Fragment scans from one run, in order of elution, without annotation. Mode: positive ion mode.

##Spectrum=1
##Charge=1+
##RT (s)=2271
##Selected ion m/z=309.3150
m/e|intensity
81.0919|6
83.1180|6
95.1096|16
109.1203|18
117.0594|6
123.1163|18
125.1284|8
141.1668|8
179.2136|7
211.2379|5
249.1844|8
263.2914|12
267.2308|11
273.2459|13
277.2821|7
279.3042|6
291.2310|100
292.1190|12

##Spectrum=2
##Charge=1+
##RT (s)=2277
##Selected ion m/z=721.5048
m/e|intensity
90.9696|5
100.8618|5
106.9102|5
134.8996|5
165.9349|5
184.0729|100
185.0759|8
196.1605|5
296.7786|5
437.2012|8
467.2556|6
533.8030|5
701.7423|6

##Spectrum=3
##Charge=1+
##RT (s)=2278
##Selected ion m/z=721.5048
m/e|intensity
184.0451|48
597.6825|25
601.4824|14
606.7721|81
623.7608|29
633.8703|16
635.8829|23
637.0092|18
659.3790|30
661.0737|29
661.7587|35
663.5865|57
664.7271|15
675.1467|18
677.5737|17
679.5557|15
703.4996|100
704.5990|62

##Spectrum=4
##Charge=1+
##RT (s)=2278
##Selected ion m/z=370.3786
m/e|intensity
116.9678|44
195.0357|100
268.9491|7

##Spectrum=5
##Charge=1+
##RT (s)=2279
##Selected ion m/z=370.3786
m/e|intensity
128.9939|28
147.0913|18
177.1255|6
195.0924|10
241.2137|31
245.2005|6
259.1607|78
283.1507|10
285.9423|6
295.2463|6
311.2416|18
313.1648|9
315.3297|7
329.0729|45
330.0325|9
353.3448|93
354.4249|16
355.1230|100

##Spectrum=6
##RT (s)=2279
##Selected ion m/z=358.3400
m/e|intensity
109.9084|49
143.0210|49
168.8902|50
204.2482|55
263.7089|45
298.3086|100
304.3387|48
306.8368|47

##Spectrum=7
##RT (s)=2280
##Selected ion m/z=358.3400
m/e|intensity
298.3078|100
299.0068|11
340.2866|15
341.2323|25

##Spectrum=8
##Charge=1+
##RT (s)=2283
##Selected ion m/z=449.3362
m/e|intensity
140.1620|11
282.3349|8
317.2947|6
319.0863|7
323.3347|5
361.4110|7
373.3414|5
375.4460|8
388.7003|6
389.3670|18
391.3148|11
392.3848|14
403.4581|10
405.2658|5
413.4406|11
431.3421|100
432.2438|15
433.2086|8

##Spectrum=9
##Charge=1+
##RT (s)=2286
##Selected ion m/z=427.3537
m/e|intensity
111.0082|8
129.0998|19
185.2168|18
233.2434|5
269.2445|100
287.2703|30
297.3248|8
301.2221|5
315.3122|17
325.3749|6
342.8997|8
367.2907|16
369.3599|6
371.4144|11
383.0812|5
397.4189|5
409.3897|37
410.4438|26

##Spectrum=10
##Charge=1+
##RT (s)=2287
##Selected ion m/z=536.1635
m/e|intensity
149.0446|45
167.0552|21
221.0840|9
223.0632|9
239.0948|6
281.0506|54
299.0612|100
341.0174|7
344.9758|20
359.0278|15
415.0356|39

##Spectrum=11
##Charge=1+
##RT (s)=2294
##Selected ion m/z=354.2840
m/e|intensity
103.0727|100
175.0779|63
310.3160|5
336.2956|18
337.2516|32

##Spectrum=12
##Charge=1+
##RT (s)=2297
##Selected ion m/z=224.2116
m/e|intensity
110.0837|58
112.1312|4
124.0575|100
138.0898|58
139.1109|5
141.1573|5
152.1165|80
164.1362|22
167.1824|28
178.1037|5
206.1140|12
207.2096|17

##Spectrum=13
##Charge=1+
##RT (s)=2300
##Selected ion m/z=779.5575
m/e|intensity
369.0937|13
422.2808|17
472.3807|12
495.2721|16
661.7609|24
679.6660|23
681.7699|100
694.2446|13
702.9373|16
703.6439|28
705.4952|13
719.8186|20
721.7251|16
743.7307|21
744.6071|23
761.6327|81
762.5397|36
770.9812|16

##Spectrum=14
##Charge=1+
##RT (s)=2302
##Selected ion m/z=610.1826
m/e|intensity
149.0446|24
167.0552|8
221.0842|28
222.0841|15
239.0951|18
240.0950|11
281.0504|12
282.0509|9
285.0091|26
286.0092|22
299.0610|20
300.0621|18
355.0695|76
356.0699|100
401.9830|9
416.0356|12
418.9948|6
419.9955|10

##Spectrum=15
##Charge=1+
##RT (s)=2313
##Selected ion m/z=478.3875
m/e|intensity
300.3405|100
301.0513|9
393.0227|9
418.1335|7
443.5037|4
460.4620|26
461.4226|26

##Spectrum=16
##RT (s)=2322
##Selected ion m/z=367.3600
m/e|intensity
82.9804|4
111.0148|6
123.1190|12
125.1540|5
137.1629|10
153.1472|5
163.2061|7
167.2130|5
191.2024|9
208.8936|4
265.2003|4
291.2892|5
293.3020|4
307.2169|13
309.1831|10
311.2037|5
331.3785|34
349.3831|100

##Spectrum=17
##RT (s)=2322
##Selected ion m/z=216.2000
m/e|intensity
156.1014|6
180.1736|5
198.1848|100

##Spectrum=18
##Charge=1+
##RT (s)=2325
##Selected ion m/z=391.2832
m/e|intensity
113.0817|33
149.0047|96
167.0052|21
261.0450|20
279.1496|100
373.2590|6

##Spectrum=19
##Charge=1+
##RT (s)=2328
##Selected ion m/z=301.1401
m/e|intensity
171.1478|8
205.1516|14
231.1680|34
241.2784|17
243.2367|8
244.2576|6
245.3025|11
255.1008|24
258.1774|17
259.0000|7
260.2770|6
265.1883|18
270.2647|6
272.1844|53
273.3253|30
282.3427|47
283.2406|100
284.2380|6

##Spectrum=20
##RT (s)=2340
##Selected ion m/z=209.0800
m/e|intensity
135.1314|5
137.1682|5
148.1283|5
149.0413|61
151.0750|11
152.0578|22
166.9897|33
191.0816|100
192.1706|7

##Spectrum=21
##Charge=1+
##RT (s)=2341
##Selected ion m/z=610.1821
m/e|intensity
149.0446|14
167.0551|7
221.0840|26
239.0944|17
281.0505|10
285.0089|28
299.0610|19
344.9757|5
355.0692|100
400.9841|9
415.0356|8
418.9940|9
486.4274|6

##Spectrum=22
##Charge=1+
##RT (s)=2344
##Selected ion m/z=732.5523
m/e|intensity
183.9953|100
547.4054|10
591.7315|12
617.6057|5
631.1984|6
634.6338|8
635.7134|9
647.6812|6
672.5579|13
673.4285|8
688.4818|5
706.2267|5
714.5471|28
715.6923|30

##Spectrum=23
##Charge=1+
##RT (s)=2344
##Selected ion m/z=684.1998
m/e|intensity
149.0446|22
167.0553|11
221.0835|32
225.0421|28
239.0937|14
281.0497|10
285.0092|17
299.0602|16
341.0163|39
355.0691|49
359.0275|100
400.9843|7
418.9935|9
429.0874|33
475.0029|5

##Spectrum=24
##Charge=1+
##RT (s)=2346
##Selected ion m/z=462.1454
m/e|intensity
406.3542|5
443.6735|18
445.0136|100
445.6528|5
453.3727|6

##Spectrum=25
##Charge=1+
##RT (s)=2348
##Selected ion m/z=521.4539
m/e|intensity
211.2487|20
237.2109|14
251.2649|10
255.1697|8
401.2336|6
436.1912|15
437.0083|7
443.3460|6
445.4982|6
461.4365|30
462.4140|18
463.3098|8
464.0804|6
477.3086|6
485.5206|6
503.4272|100
504.5139|69
513.3474|12

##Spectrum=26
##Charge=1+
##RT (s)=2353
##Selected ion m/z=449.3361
m/e|intensity
109.1241|7
123.0277|8
207.0490|5
263.2024|5
295.3582|5
331.2668|8
349.2035|8
361.3434|4
363.9155|13
375.1661|8
388.2383|7
389.3030|21
403.4268|10
413.4398|15
431.4051|100
432.3740|17
433.3199|12
440.3877|6

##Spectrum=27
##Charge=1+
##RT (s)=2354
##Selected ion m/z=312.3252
m/e|intensity
107.8980|7
112.0883|6
118.1480|17
170.1783|14
184.0780|7
196.1057|6
237.2006|15
238.1166|10
239.1811|8
244.2776|8
252.1664|11
254.2053|16
256.0196|6
267.1043|8
270.2269|22
294.2248|100
295.1811|42
304.0938|8

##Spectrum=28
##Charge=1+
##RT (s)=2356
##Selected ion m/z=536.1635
m/e|intensity
149.0445|44
167.0551|20
221.0840|9
223.0629|10
239.0942|7
281.0504|53
299.0610|100
341.0166|6
344.9756|22
359.0277|16
415.0353|44

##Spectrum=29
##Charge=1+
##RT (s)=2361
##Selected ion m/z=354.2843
m/e|intensity
103.0285|100
175.0865|58
312.3388|53
336.3605|12
337.2181|35

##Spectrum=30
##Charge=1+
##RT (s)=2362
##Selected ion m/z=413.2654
m/e|intensity
171.0386|7
245.1547|10
255.2376|9
269.2645|11
292.9093|8
295.1826|7
301.1876|100
313.2701|17
325.2838|8
327.9509|8
329.0476|11
339.2488|8
352.2317|7
353.1437|31
355.2814|15
368.7356|8
395.3055|69
396.2699|20

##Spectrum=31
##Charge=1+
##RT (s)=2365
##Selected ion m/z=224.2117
m/e|intensity
110.0817|36
113.0941|16
124.1100|90
127.1656|6
138.1031|68
152.0671|100
153.0251|7
164.1085|14
165.1492|7
167.0253|29
178.1035|4
181.2047|8
206.2484|10
207.1095|8

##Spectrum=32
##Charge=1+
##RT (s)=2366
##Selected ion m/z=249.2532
m/e|intensity
118.0697|29
132.0641|100
231.2654|12

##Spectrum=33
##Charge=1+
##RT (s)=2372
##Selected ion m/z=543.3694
m/e|intensity
323.2622|12
349.3482|11
413.2642|10
458.3273|14
482.6766|10
483.3552|25
485.5122|14
487.4534|21
496.4483|14
507.7755|19
508.5184|15
511.5239|11
523.0441|16
524.8444|26
525.4973|99
526.4244|100
527.1884|14
533.3804|11

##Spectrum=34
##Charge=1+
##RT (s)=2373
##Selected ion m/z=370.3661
m/e|intensity
195.1202|6
227.0809|5
285.1171|5
296.3110|10
310.2272|14
310.9985|7
326.2746|5
328.8459|26
340.3933|6
352.3929|100
353.2250|31

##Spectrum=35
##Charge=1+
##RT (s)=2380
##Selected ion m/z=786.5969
m/e|intensity
183.9894|100
433.3177|15
461.3526|6
485.3824|6
601.6834|21
646.3973|4
701.8123|7
726.7849|7
728.7816|4
751.6622|6
768.6294|19
769.6233|15

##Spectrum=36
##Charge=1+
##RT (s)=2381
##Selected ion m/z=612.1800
m/e|intensity
149.0445|71
167.0551|18
221.0838|60
223.0798|20
239.0946|31
281.0500|23
283.0474|19
285.0089|90
286.0089|35
287.0062|73
299.0601|44
300.0603|19
301.0576|40
355.0693|68
356.0684|33
357.0660|100
402.9807|24
420.9920|26

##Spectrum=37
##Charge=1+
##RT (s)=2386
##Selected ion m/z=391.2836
m/e|intensity
113.0777|30
149.0345|96
167.0061|19
261.1163|18
279.1672|100
373.3426|4

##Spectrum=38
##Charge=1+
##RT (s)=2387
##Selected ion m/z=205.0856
m/e|intensity
121.1607|5
133.0772|6
135.1731|8
147.0568|18
148.0911|14
149.0713|100
163.1132|24
164.0862|10
187.0250|21
188.0903|6

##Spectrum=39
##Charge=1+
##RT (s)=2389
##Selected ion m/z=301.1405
m/e|intensity
121.0278|12
125.0403|29
127.1058|25
173.9058|14
191.1544|8
193.1955|10
198.2100|9
201.2405|15
213.1196|19
217.1845|20
239.0463|12
241.1580|40
242.8862|22
253.1956|21
259.3024|22
273.2808|25
283.2719|100
284.2735|36

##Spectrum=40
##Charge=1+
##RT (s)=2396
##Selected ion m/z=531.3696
m/e|intensity
401.1073|9
403.2494|10
430.7610|8
446.2235|11
455.3278|9
459.4870|15
471.2700|28
472.2156|14
473.4711|35
474.3330|16
475.3198|8
486.9561|10
487.5646|8
489.0852|8
495.4892|13
496.4279|11
513.3856|100
514.3115|24

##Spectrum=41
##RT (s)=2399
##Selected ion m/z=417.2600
m/e|intensity
305.1298|15
361.1921|100
417.2544|14

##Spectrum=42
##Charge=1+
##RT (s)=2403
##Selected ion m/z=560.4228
m/e|intensity
441.3015|14
442.3914|10
472.4714|7
473.4580|100
475.4456|25
476.2060|14
497.4973|7
499.4518|100
500.4975|21
502.4922|12
503.4063|12
504.4099|10
517.4633|84
525.3577|11
533.7727|7
541.7070|27
542.5243|78
543.4080|57

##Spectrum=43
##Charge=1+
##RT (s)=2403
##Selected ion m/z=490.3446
m/e|intensity
100.1119|42
106.9041|25
113.0607|29
148.0954|22
164.9202|65
168.1149|22
185.0815|22
200.9234|23
232.2789|29
328.8274|46
371.1592|100
430.0019|29

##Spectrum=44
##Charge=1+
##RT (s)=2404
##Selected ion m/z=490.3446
m/e|intensity
304.0993|9
327.3357|8
369.1986|10
372.2118|14
401.9473|11
403.0726|16
405.1651|9
427.2161|10
430.2192|30
430.9517|17
432.0936|32
434.3368|18
445.3558|9
454.3082|13
455.3760|28
472.3551|100
473.3906|97
481.2713|35

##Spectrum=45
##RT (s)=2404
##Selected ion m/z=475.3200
m/e|intensity
361.1910|10
362.1953|64
363.1982|100
418.2583|26
419.2609|99
475.3235|28

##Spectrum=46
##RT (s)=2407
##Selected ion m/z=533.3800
m/e|intensity
285.1960|5
363.2407|7
402.7870|7
413.4105|5
435.4001|8
448.1649|9
449.1204|9
459.1544|9
470.3662|5
473.3998|100
474.4101|87
475.3993|8
485.4984|7
491.0941|13
497.3853|8
515.4665|61
516.4296|14
525.0955|9

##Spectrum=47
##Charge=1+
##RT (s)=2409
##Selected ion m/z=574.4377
m/e|intensity
473.5240|87
474.4679|55
475.4387|100
476.4068|14
489.3926|21
490.3766|13
497.4260|15
503.4546|11
511.2458|14
514.2278|25
515.1655|11
515.9571|14
516.5804|17
517.5253|28
518.4816|12
539.5961|14
556.4569|70
557.4853|41

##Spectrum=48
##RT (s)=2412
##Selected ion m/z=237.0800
m/e|intensity
116.9679|52
134.9784|8
195.0358|100
237.0828|15

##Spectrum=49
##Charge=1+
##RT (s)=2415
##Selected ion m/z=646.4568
m/e|intensity
156.0783|52
174.0839|100
184.0865|5
561.3054|4
588.5887|4
628.5928|99
629.5590|30

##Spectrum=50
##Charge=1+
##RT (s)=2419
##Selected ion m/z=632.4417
m/e|intensity
142.0686|20
160.1296|65
473.3274|4
520.5945|7
527.4827|12
545.5034|8
547.1860|11
574.4335|5
614.5009|100
615.4781|12

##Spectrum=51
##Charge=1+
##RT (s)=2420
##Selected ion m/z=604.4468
m/e|intensity
132.1155|88
235.2551|7
297.2095|7
441.3779|16
473.3394|14
474.5084|13
492.4827|10
520.2501|8
533.4417|7
541.4376|12
542.6945|9
543.5486|15
544.7244|17
546.6077|17
568.3336|12
586.4338|100
587.4756|67
588.4200|8

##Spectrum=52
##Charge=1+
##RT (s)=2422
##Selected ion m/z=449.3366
m/e|intensity
95.0853|73
109.0759|60
109.1012|100
123.0819|49
123.1163|88
137.1330|53
151.1477|43
164.9213|43
199.8769|35
225.0820|37
243.7963|36
313.0473|35
313.0589|33
328.8364|48
421.2381|47

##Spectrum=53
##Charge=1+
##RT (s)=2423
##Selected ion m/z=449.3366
m/e|intensity
123.1408|6
165.1384|5
323.3190|4
387.1141|6
389.0928|12
391.2906|11
392.3372|5
393.4016|6
417.4917|7
421.3964|4
431.3767|100
432.3548|13

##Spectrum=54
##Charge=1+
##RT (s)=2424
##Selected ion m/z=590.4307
m/e|intensity
280.1749|50
311.3458|16
447.3846|5
449.5129|5
505.2238|5
506.1195|5
532.3896|6
547.3553|5
554.2036|5
555.4033|8
572.4438|28
573.4598|100
574.1127|6

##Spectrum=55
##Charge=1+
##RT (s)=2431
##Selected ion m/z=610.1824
m/e|intensity
149.0444|16
167.0549|7
221.0838|26
239.0942|16
281.0503|12
285.0087|30
299.0608|23
344.9756|6
355.0689|100
400.9836|8
415.0353|10
418.9940|10

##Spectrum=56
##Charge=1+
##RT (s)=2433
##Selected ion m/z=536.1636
m/e|intensity
149.0444|47
167.0549|20
221.0840|9
223.0629|10
239.0944|6
281.0503|54
299.0608|100
341.0165|7
344.9753|22
359.0272|16
415.0352|44

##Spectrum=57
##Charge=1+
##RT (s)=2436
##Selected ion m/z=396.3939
m/e|intensity
153.0001|5
192.1159|4
256.0148|5
282.3093|7
284.3380|17
308.8405|5
311.3253|7
320.3719|6
336.2613|12
337.2119|9
338.1416|11
339.1841|8
350.2809|16
361.2313|8
364.4026|5
368.3994|16
378.3327|100
379.2686|39

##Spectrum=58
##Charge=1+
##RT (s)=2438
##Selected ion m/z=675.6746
m/e|intensity
184.0728|100
185.0769|18
186.0766|9
338.3423|13
478.2105|4
612.7908|4

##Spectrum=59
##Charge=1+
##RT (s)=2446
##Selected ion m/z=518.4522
m/e|intensity
251.2021|6
360.3612|4
363.3616|10
406.3845|100

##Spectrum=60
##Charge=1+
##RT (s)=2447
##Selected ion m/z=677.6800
m/e|intensity
322.3382|5
338.3941|52
339.3791|100
340.3656|48

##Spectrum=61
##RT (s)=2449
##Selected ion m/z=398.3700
m/e|intensity
111.0687|6
128.0124|16
147.0953|7
199.1409|9
299.2477|32
300.2891|10
313.3137|7
335.2936|6
338.3352|100
339.2323|12
340.2792|7
350.4239|6
352.3982|15
355.0324|5
362.3038|9
363.4369|9
380.3325|69
381.3741|78

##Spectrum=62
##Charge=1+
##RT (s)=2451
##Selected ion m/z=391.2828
m/e|intensity
71.0800|14
113.1005|36
149.0135|100
167.0070|20
261.0792|18
279.1497|97
373.2563|5

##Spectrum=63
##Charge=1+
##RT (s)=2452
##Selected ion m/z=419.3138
m/e|intensity
71.0943|11
85.0867|23
127.0967|74
148.9489|6
275.0630|100
279.2500|5
293.1459|66
401.3646|9

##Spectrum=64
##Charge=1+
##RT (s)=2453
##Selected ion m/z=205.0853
m/e|intensity
104.1206|11
105.0754|4
107.0915|7
109.1289|13
131.8839|8
135.1756|26
145.0988|4
147.1732|5
148.1048|11
149.1049|100
158.9506|5
163.0312|14
164.0143|35
177.0279|8
187.0699|56
188.1511|16

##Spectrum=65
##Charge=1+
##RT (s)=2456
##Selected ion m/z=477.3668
m/e|intensity
123.0540|6
181.1297|7
316.0635|5
389.3629|6
392.3158|7
401.4810|7
403.2756|6
414.1557|5
417.3381|19
418.1109|6
419.3596|10
420.3176|6
421.2913|13
433.1876|6
441.4319|17
459.3431|100
460.3109|53
469.2718|6

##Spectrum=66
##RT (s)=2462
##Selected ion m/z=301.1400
m/e|intensity
95.0952|8
135.1239|10
176.1560|6
187.0714|8
189.1737|10
205.1079|7
221.1745|17
227.0480|7
232.1082|6
240.2931|55
241.0943|14
245.1677|12
255.2126|12
256.9644|16
259.1552|14
272.2069|7
282.2864|56
283.2108|100

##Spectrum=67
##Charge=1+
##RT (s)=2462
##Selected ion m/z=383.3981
m/e|intensity
95.0861|34
97.9653|26
104.9259|28
109.1014|53
128.9536|34
153.1275|27
172.8458|29
247.9931|32
285.3353|100
298.3450|35
324.3322|31
365.3127|38

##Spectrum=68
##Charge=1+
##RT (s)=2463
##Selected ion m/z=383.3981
m/e|intensity
137.1567|12
209.1263|5
211.2672|7
223.0847|7
253.1324|7
271.1835|5
281.2030|8
293.1075|6
298.0619|13
323.0852|17
327.2317|6
337.2375|11
341.1168|12
347.3760|19
351.2540|10
365.3448|100
366.3751|30
378.6942|6

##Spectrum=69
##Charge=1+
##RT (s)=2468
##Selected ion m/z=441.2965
m/e|intensity
185.2126|12
269.2077|13
313.1366|8
315.2609|49
329.3268|11
345.3374|7
353.3108|9
357.2812|23
378.0481|7
381.3834|44
382.3278|8
383.2735|12
385.3884|24
395.4250|11
396.4540|11
409.0055|12
423.3961|100
424.4250|38

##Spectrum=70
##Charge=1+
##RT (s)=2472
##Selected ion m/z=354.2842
m/e|intensity
103.0551|100
118.1238|4
175.0346|69
294.3487|5
312.3771|8
319.2570|6
336.2988|18
337.2653|47

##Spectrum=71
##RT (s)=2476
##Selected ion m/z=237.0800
m/e|intensity
116.9679|52
134.9785|8
195.0359|100
237.0829|15

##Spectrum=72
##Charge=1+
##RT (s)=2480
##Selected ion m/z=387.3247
m/e|intensity
173.1257|4
201.0599|100
201.9639|4
219.1072|8
329.2618|6
331.2234|6
345.1469|4
352.4109|18
369.2682|36
370.3951|86

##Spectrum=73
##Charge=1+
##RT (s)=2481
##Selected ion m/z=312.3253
m/e|intensity
86.0890|10
111.1341|9
139.1158|10
168.0550|13
169.1807|10
178.1620|8
183.1374|9
204.9319|10
220.1065|23
227.0316|12
252.2950|34
254.2299|8
256.2971|11
267.2397|33
268.2346|15
270.0193|35
294.1637|100
295.0416|49

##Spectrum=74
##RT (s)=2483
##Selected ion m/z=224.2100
m/e|intensity
110.0885|36
124.1080|78
127.1685|4
138.1475|55
152.1260|100
153.1980|5
164.1985|18
167.1937|37
182.1154|8
183.0984|5
196.2137|5
206.1383|18
207.1692|15

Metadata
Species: Homo sapiens
MS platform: LTQ Orbitrap Velos
Time: 0 h
Method: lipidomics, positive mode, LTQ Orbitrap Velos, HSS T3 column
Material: primary human airway epithelial cells
Extract: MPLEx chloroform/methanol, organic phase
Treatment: icMERS-CoV infection
Dataset: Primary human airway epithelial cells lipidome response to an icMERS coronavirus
